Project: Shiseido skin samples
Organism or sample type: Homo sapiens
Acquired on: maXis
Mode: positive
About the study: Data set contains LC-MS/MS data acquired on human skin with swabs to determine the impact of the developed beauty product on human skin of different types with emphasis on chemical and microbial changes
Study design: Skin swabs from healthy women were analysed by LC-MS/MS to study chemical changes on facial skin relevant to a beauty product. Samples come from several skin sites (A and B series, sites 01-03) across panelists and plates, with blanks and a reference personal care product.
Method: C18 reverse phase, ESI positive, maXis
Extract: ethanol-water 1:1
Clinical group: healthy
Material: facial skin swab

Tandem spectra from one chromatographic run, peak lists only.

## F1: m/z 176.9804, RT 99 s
136.077:29 141.963:25 148.972:39 158.031:35 176.983:100

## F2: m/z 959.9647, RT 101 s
418.905:6 444.012:10 664.408:8 697.192:5 702.755:8 742.885:5 780.734:5 796.686:4 816.803:6 859.618:4 884.628:8 902.081:10 922.003:6 940.985:8 950.492:8 957.996:11 958.183:4 959.964:100

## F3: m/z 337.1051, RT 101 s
121.038:10 128.092:12 229.035:12 251.912:15 282.100:11 291.132:8 291.822:11 292.900:10 307.871:10 310.902:8 320.141:6 320.891:4 321.134:10 337.106:100

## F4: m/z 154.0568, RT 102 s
95.050:13 117.954:9 134.180:3 135.944:6 154.058:100

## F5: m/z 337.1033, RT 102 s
158.096:17 191.059:17 195.184:13 264.859:4 267.130:7 316.909:10 317.941:19 318.918:19 337.107:100

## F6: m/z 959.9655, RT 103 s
274.949:5 734.675:5 743.170:4 763.208:5 769.130:3 770.817:5 814.891:2 815.164:5 832.362:6 832.725:5 902.004:1 945.580:3 957.973:11 959.960:100

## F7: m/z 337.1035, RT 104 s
174.131:21 272.890:23 306.903:22 310.913:5 328.381:23 331.212:25 335.161:16 337.103:100

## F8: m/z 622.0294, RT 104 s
271.932:8 309.950:11 331.954:16 332.855:7 334.930:7 349.968:7 351.967:7 389.848:7 395.794:8 396.948:8 413.982:14 426.434:8 441.995:8 455.994:7 466.314:8 477.994:11 540.007:8 622.030:100

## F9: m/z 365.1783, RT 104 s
155.961:7 208.879:7 231.154:10 281.179:8 294.977:5 299.965:12 300.884:4 309.912:7 319.199:7 323.918:8 324.122:8 337.208:3 339.220:8 339.958:4 342.985:5 348.923:2 351.890:11 365.179:100

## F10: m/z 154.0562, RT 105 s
80.995:20 114.092:13 132.150:28 135.078:15 135.950:17 140.847:7 144.033:22 154.055:100

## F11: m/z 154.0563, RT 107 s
106.993:10 117.016:8 128.038:24 132.043:19 133.987:11 141.048:34 151.037:13 154.057:100

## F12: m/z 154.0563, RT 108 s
106.992:12 107.951:9 123.036:11 132.056:10 135.051:7 135.945:6 154.056:100

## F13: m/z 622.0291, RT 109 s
185.029:5 245.943:6 263.046:9 269.938:8 316.941:7 337.947:6 340.877:6 353.937:6 393.975:5 410.308:5 455.985:11 537.139:5 540.000:5 558.014:5 586.253:7 598.553:8 611.070:5 622.031:100

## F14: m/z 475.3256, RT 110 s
136.073:9 220.936:7 249.158:100 249.206:12 250.158:20 316.994:5 377.258:6 392.806:6 404.927:7 411.835:7 413.753:8 429.307:6 446.848:11 448.914:8 455.161:5 473.301:9

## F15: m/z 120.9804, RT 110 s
84.959:67 88.027:34 102.030:22 102.968:100 120.979:47

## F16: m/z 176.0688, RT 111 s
116.985:23 123.035:22 125.004:64 142.986:39 154.059:68 156.968:77 158.003:38 159.014:11 164.049:19 176.070:100

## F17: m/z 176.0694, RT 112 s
125.003:18 131.066:12 133.055:2 138.967:15 151.937:10 154.057:76 156.964:10 158.004:14 158.969:15 159.004:10 170.963:10 176.069:100

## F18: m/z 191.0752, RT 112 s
84.960:15 138.044:21 172.997:24 191.074:100

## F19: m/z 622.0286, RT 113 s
246.917:6 272.953:8 310.934:7 316.934:7 353.942:8 382.405:6 416.963:6 421.320:5 446.398:7 455.999:8 457.984:6 475.816:11 475.990:6 490.298:6 498.382:9 574.753:9 577.765:6 622.032:100

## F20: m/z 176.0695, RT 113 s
100.992:8 106.994:13 131.975:10 138.963:7 141.046:9 154.055:38 154.891:1 155.057:10 158.962:8 176.070:100

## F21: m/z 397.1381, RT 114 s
139.039:3 217.041:3 219.052:6 233.066:3 237.068:5 263.083:6 263.877:5 307.105:13 309.100:5 351.133:100 352.138:14 353.130:7 369.875:4 379.188:4

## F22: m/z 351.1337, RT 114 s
123.045:27 199.026:16 207.055:17 225.066:13 229.933:8 249.101:12 265.054:18 296.868:12 298.928:17 306.090:14 307.101:54 310.821:5 314.869:21 338.876:21 349.161:20 351.137:100

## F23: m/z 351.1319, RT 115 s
138.065:28 156.891:29 182.993:26 219.054:8 256.234:13 259.939:28 263.082:34 272.896:30 293.895:18 305.873:45 313.212:24 314.126:29 317.173:4 328.792:25 338.893:25 349.200:24 351.130:100

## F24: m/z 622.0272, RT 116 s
221.978:6 247.933:11 267.941:9 269.936:11 289.938:9 290.919:8 309.985:8 371.968:6 374.028:6 413.965:8 415.955:9 455.169:10 455.988:10 457.957:7 526.854:6 540.004:11 602.023:10 622.030:100

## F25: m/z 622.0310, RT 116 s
229.928:8 245.939:8 280.011:7 288.928:12 332.971:7 352.991:9 395.470:11 411.323:9 428.844:7 448.946:10 489.806:9 532.768:8 540.005:12 558.016:8 558.484:9 577.936:7 620.526:9 622.028:100

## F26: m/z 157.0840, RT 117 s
95.091:6 102.968:11 120.983:27 123.114:18 133.979:19 138.989:26 157.086:100

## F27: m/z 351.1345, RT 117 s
101.064:24 145.000:29 187.069:27 204.879:20 219.054:39 235.116:18 237.028:16 237.067:17 250.870:30 263.084:27 269.102:24 272.151:22 311.185:16 343.243:19 348.943:16 349.264:25 349.381:26 351.131:100

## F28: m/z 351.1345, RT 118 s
219.060:16 219.122:13 263.085:23 270.105:16 287.158:19 290.901:11 298.911:16 305.084:5 310.916:16 311.896:17 315.937:22 321.126:12 328.172:21 328.812:5 342.032:3 349.153:9 351.137:100

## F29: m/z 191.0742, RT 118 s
138.043:12 144.067:13 144.988:2 191.074:100

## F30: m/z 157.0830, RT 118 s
97.961:16 101.946:14 106.963:13 115.969:10 133.977:9 138.989:9 139.081:9 157.081:100

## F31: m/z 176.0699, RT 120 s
100.987:2 104.981:3 107.052:2 119.036:3 126.042:2 132.044:15 133.044:3 139.048:3 139.974:2 141.044:3 145.019:2 145.052:2 154.057:27 156.971:3 157.017:2 158.969:4 167.063:3 176.070:100

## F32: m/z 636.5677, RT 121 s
99.057:25 176.070:100 178.067:20 207.062:9 215.014:20 278.022:17 297.116:15 351.157:16 353.837:16 357.233:13 379.992:14 428.849:19 440.981:14 445.043:33 447.032:8 486.871:17 520.153:6 542.837:13

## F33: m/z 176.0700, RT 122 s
97.970:1 106.990:1 116.971:1 117.042:1 119.039:2 124.042:2 125.005:1 130.998:1 132.043:7 138.960:2 141.047:1 141.957:1 143.004:1 145.051:1 154.057:18 154.956:2 158.973:2 176.070:100

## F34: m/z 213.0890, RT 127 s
102.970:4 106.960:8 138.045:6 145.051:9 154.055:6 160.058:9 162.006:8 163.041:6 176.065:10 176.904:5 182.070:14 188.971:2 191.077:10 194.948:4 195.119:5 201.054:5 213.090:100

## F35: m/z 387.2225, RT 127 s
87.043:14 101.065:30 145.086:33 146.090:20 169.098:12 173.101:16 219.052:14 227.089:11 237.040:15 325.185:17 331.383:12 351.131:26 369.208:17 371.228:14 373.196:25 377.883:17 385.245:11 387.221:100

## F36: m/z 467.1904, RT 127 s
165.090:21 219.055:29 252.050:32 305.105:19 306.081:20 308.909:21 329.890:22 351.130:83 352.151:26 353.959:24 358.812:19 368.890:26 373.113:39 386.892:40 389.891:22 410.842:17 432.859:17 467.186:100

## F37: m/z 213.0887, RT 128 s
109.062:9 124.968:6 139.043:17 143.998:7 145.044:2 147.108:4 160.057:15 162.011:10 169.058:13 191.082:17 194.138:10 194.991:14 195.999:13 200.947:16 213.089:100

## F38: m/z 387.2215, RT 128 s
89.057:14 101.063:22 145.086:14 163.095:16 175.096:16 211.149:19 219.255:14 280.059:17 283.185:14 314.064:19 329.882:18 332.024:19 341.177:14 359.253:34 364.212:14 369.207:14 385.094:16 387.221:100

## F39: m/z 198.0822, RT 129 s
130.999:5 137.016:4 152.063:4 153.983:6 154.057:12 154.964:1 155.052:5 167.062:4 175.028:4 176.070:9 176.972:5 195.002:5 198.083:100

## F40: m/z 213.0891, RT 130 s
125.985:6 145.052:8 160.058:76 162.008:7 167.062:6 174.056:6 175.970:6 182.070:22 191.073:8 191.202:2 193.040:5 194.063:6 195.139:6 202.949:18 213.088:100

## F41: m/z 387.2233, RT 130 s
101.061:28 132.072:14 133.085:18 154.045:13 222.066:11 243.165:20 251.191:14 332.220:13 334.861:18 343.201:12 350.903:14 358.372:19 361.047:20 368.237:16 370.881:25 372.252:12 385.115:13 387.225:100

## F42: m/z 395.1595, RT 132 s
189.049:13 219.061:11 225.000:9 255.865:8 263.067:9 289.099:6 290.903:8 307.108:36 308.110:4 319.883:13 347.162:8 349.089:6 351.120:11 356.903:8 362.871:13 393.172:14 393.304:7 395.165:100

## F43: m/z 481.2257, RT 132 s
133.026:2 178.071:2 187.089:3 197.079:8 199.034:3 208.081:2 229.103:3 241.074:3 269.097:3 282.116:2 311.110:2 314.855:5 346.039:4 348.136:2 359.109:3 402.018:4 450.204:3 481.227:100

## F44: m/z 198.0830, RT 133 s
132.044:2 133.045:2 137.133:1 145.017:1 145.054:3 146.055:2 154.057:14 155.055:2 163.070:1 167.062:3 175.029:2 176.070:14 176.979:1 185.040:1 189.044:2 192.982:2 193.039:3 198.083:100

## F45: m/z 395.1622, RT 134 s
200.975:11 227.966:18 232.199:9 235.100:12 250.941:13 259.072:16 263.083:11 279.022:14 290.890:9 303.984:9 307.105:28 322.936:11 331.104:19 333.128:15 334.037:16 351.133:18 353.140:9 395.163:100

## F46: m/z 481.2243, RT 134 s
178.059:2 182.061:2 185.081:5 194.060:1 197.089:1 209.082:6 227.090:2 240.965:1 251.088:1 263.094:2 275.093:1 281.101:6 299.102:1 317.123:2 343.878:1 368.884:2 423.203:1 481.226:100

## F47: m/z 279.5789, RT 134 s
97.026:25 124.986:14 153.056:35 155.000:14 170.058:38 184.047:16 185.077:14 195.014:16 205.120:15 219.023:28 223.060:56 232.063:23 244.054:15 259.067:73 260.064:16 263.909:16 268.071:100 277.072:36

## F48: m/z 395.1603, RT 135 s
189.036:13 209.056:10 219.017:12 235.101:14 245.068:12 307.105:30 308.911:16 311.829:18 335.113:10 335.763:3 336.282:4 350.172:7 366.189:13 376.124:10 386.197:13 393.171:17 393.301:9 395.164:100

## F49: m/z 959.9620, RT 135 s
180.978:46 262.959:61 280.039:46 309.076:44 458.892:59 481.164:61 498.145:100 499.148:47 502.174:56 560.948:68 609.752:57 624.522:49 665.213:54 666.106:63 718.932:49 740.096:44 814.699:61 958.002:59

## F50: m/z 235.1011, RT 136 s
109.099:8 137.053:8 151.011:8 154.053:8 160.056:9 164.084:5 176.033:7 177.088:6 182.069:14 183.077:8 190.035:9 195.042:8 204.084:11 207.056:4 211.097:6 213.092:24 233.084:5 235.103:100

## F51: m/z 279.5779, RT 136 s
86.094:16 125.024:16 154.062:17 174.035:16 181.044:22 185.082:100 196.072:17 207.015:18 207.042:19 209.082:25 211.065:15 221.027:17 239.090:23 244.104:16 259.066:17 260.058:20 268.071:90 277.070:54

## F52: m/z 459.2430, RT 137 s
97.026:11 113.059:11 125.059:13 136.075:12 153.055:11 157.079:12 163.100:16 171.064:15 195.121:11 197.082:18 215.094:41 217.108:13 231.169:13 259.118:100 303.151:45 322.985:11 383.082:16 427.225:21

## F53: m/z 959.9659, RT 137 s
259.066:19 266.069:17 313.055:20 351.054:14 363.057:15 373.385:15 448.239:15 482.221:15 498.146:100 498.346:16 498.661:46 499.155:14 500.152:16 619.127:15 687.106:14 720.887:16 766.090:13 800.310:18

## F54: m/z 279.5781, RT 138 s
124.993:10 153.058:13 185.082:43 192.981:17 212.985:11 214.928:11 215.068:10 216.062:9 224.891:9 232.055:19 244.027:10 255.037:13 259.074:37 261.055:10 263.141:11 268.069:100 269.082:13 277.074:47

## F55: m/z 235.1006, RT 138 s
112.025:4 159.046:5 160.058:14 167.066:10 177.027:6 181.922:6 182.070:36 193.946:4 198.925:4 204.081:6 207.049:8 209.075:5 214.089:8 217.104:4 217.141:5 219.056:6 227.066:4 235.102:100

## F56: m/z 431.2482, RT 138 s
99.046:8 101.060:10 117.061:9 133.087:21 145.085:19 151.093:8 163.098:13 185.086:5 207.122:15 232.067:7 233.137:6 254.075:7 263.153:15 325.181:8 387.223:7 391.312:7 416.133:6 431.249:100

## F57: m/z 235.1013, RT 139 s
145.054:10 154.067:10 160.057:20 182.071:49 195.012:7 204.081:7 213.083:10 213.868:3 215.116:7 216.936:9 226.113:6 227.101:11 233.065:6 235.101:100

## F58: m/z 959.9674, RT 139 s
264.163:20 291.088:36 537.146:13 550.711:11 586.815:6 687.098:11 743.762:20 760.425:18 805.100:15 814.090:13 824.404:19 893.609:17 895.750:12 932.582:13 947.763:6 950.820:13 958.006:11 959.955:100

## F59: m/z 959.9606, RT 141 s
325.094:95 404.028:65 416.010:74 460.406:100 481.259:97 504.166:53 507.501:65 560.982:64 582.786:55 656.065:50 698.279:57 733.795:48 781.606:68 790.626:61 839.232:87 859.731:50 869.475:58 879.893:62

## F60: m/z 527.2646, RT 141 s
525.251:100 527.265:33

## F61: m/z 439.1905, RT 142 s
86.096:8 137.058:6 205.088:10 219.019:7 235.084:17 263.089:6 269.179:12 273.883:7 296.102:8 305.158:11 307.067:8 307.112:10 355.034:8 394.194:8 395.176:11 397.865:12 437.207:10 439.194:100

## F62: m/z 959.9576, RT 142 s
347.003:16 402.030:10 402.193:12 404.040:10 460.112:11 550.178:26 562.055:19 627.990:18 640.787:13 700.409:13 732.230:11 780.728:12 804.981:14 832.076:11 847.582:12 850.110:16 958.262:8 959.969:100

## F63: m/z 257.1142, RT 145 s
119.037:4 154.056:10 157.019:6 163.032:6 167.067:13 182.070:27 187.027:4 189.076:13 190.078:4 204.079:6 207.054:8 214.979:4 219.050:6 226.101:10 231.051:5 235.102:11 241.995:5 257.116:100

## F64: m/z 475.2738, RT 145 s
89.061:14 101.059:13 133.087:14 145.087:22 163.093:18 177.114:16 189.114:13 195.128:4 207.122:10 251.148:4 258.087:7 259.122:5 267.061:5 269.315:4 321.079:6 426.839:5 439.173:5 475.276:100

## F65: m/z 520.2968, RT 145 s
133.082:55 153.050:25 186.085:24 215.090:30 251.102:27 260.139:24 285.134:31 303.145:77 304.152:33 321.931:36 347.169:70 365.177:45 396.456:30 471.239:100 498.491:63 501.451:28 507.501:62 508.012:27

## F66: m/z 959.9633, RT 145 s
399.064:29 514.240:16 585.766:17 589.827:28 621.073:20 631.599:15 702.618:17 702.687:15 723.053:12 781.619:24 833.645:18 837.699:30 869.521:7 869.729:9 915.348:8 957.973:19 958.022:7 959.962:100

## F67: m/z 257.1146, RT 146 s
85.064:4 95.085:4 124.988:4 138.042:3 160.055:7 167.063:24 182.068:18 185.081:4 189.078:7 194.149:3 204.079:4 219.051:4 222.081:4 226.091:4 229.076:3 235.097:4 237.204:3 257.115:100

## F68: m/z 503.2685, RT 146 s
125.060:22 133.081:28 153.055:62 195.121:52 197.082:34 215.089:67 247.109:22 259.113:82 303.146:100 305.148:35 329.890:21 347.168:53 348.172:23 365.184:47 391.208:22 420.341:25 500.272:29 501.268:26

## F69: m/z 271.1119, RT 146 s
145.020:9 153.054:9 160.058:13 177.161:3 181.015:4 181.081:4 199.179:9 205.107:7 207.054:6 213.001:8 217.040:5 234.945:15 251.080:7 252.970:6 253.958:5 255.013:6 255.095:7 271.113:100

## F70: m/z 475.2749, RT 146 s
89.080:6 102.060:8 133.087:16 145.086:23 163.098:6 177.091:6 229.106:5 252.148:6 263.147:6 269.166:5 320.193:5 328.665:5 369.220:7 387.237:6 439.176:5 446.859:10 451.421:5 475.272:100

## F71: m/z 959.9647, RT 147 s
287.053:14 337.170:19 345.185:20 350.070:15 367.049:11 371.062:12 380.068:14 394.165:18 412.067:14 446.094:15 587.972:18 600.787:10 669.099:17 713.946:16 779.886:10 949.983:13 957.991:14 959.958:100

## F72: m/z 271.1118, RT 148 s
137.065:7 138.040:9 163.030:10 176.148:6 181.063:9 189.047:7 206.996:7 211.046:8 216.950:6 236.120:8 236.946:6 252.064:8 252.959:10 255.092:6 255.116:9 259.121:7 263.121:7 271.110:100

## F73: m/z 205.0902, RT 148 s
131.058:12 131.122:1 144.994:6 147.111:6 160.970:8 167.918:8 169.085:6 173.061:12 183.014:6 183.082:22 186.930:5 205.092:100

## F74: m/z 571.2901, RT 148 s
181.048:5 569.277:100 571.292:32
